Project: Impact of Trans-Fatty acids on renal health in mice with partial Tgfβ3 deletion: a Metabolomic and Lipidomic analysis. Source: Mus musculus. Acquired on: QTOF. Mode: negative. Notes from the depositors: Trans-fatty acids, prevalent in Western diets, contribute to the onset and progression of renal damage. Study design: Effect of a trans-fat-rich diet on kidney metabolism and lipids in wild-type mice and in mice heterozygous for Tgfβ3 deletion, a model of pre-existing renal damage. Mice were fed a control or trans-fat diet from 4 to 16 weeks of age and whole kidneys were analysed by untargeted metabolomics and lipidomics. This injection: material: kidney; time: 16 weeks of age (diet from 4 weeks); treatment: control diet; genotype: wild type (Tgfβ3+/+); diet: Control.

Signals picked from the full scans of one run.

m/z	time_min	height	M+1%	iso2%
128.878	31.69	3.5e3	-	-
101.949	32.01	9.9e3	-	-
248.962	32.14	5.6e3	-	-
316.948	32.19	3.8e3	-	-
119.036	32.27	5.7e3	-	-
805.985	32.31	4.1e3	-	-
394.892	32.32	5.0e3	-	-
328.903	32.32	4.3e3	16	53
967.002	32.36	1.9e4	-	-
396.891	32.39	4.8e3	-	-
966.001	32.46	9.4e4	-	-
146.923	32.49	6.3e3	-	-
192.929	32.49	6.3e3	-	-
340.858	32.52	4.1e3	15	70
968.004	32.54	3.3e3	-	-
338.863	32.61	3.9e3	-	-
326.903	32.62	4.1e3	-	-
258.916	32.64	3.5e3	-	-
93.035	32.67	8.5e3	-	-
121.030	32.69	2.3e4	8	-
213.056	32.69	2.0e4	19	34
317.082	32.69	5.0e3	-	-
202.940	32.69	4.5e3	-	-
198.941	32.69	3.4e3	-	-
289.087	32.71	1.7e4	23	-
92.027	32.71	6.6e3	-	-
197.061	32.71	6.6e3	-	-
151.040	32.71	4.4e3	-	-
201.941	32.71	3.8e3	-	-
336.861	32.71	3.6e3	-	-
335.862	32.71	3.4e3	-	-
320.887	32.72	1.4e4	16	-
319.889	32.72	8.5e3	-	-
159.982	32.72	4.3e3	-	-
174.956	32.74	7.8e4	4	-
130.966	32.74	4.5e4	2	-
304.913	32.74	2.4e4	7	-
288.936	32.74	7.4e3	-	-
136.984	32.74	6.9e3	-	-
409.108	32.74	6.4e3	34	20
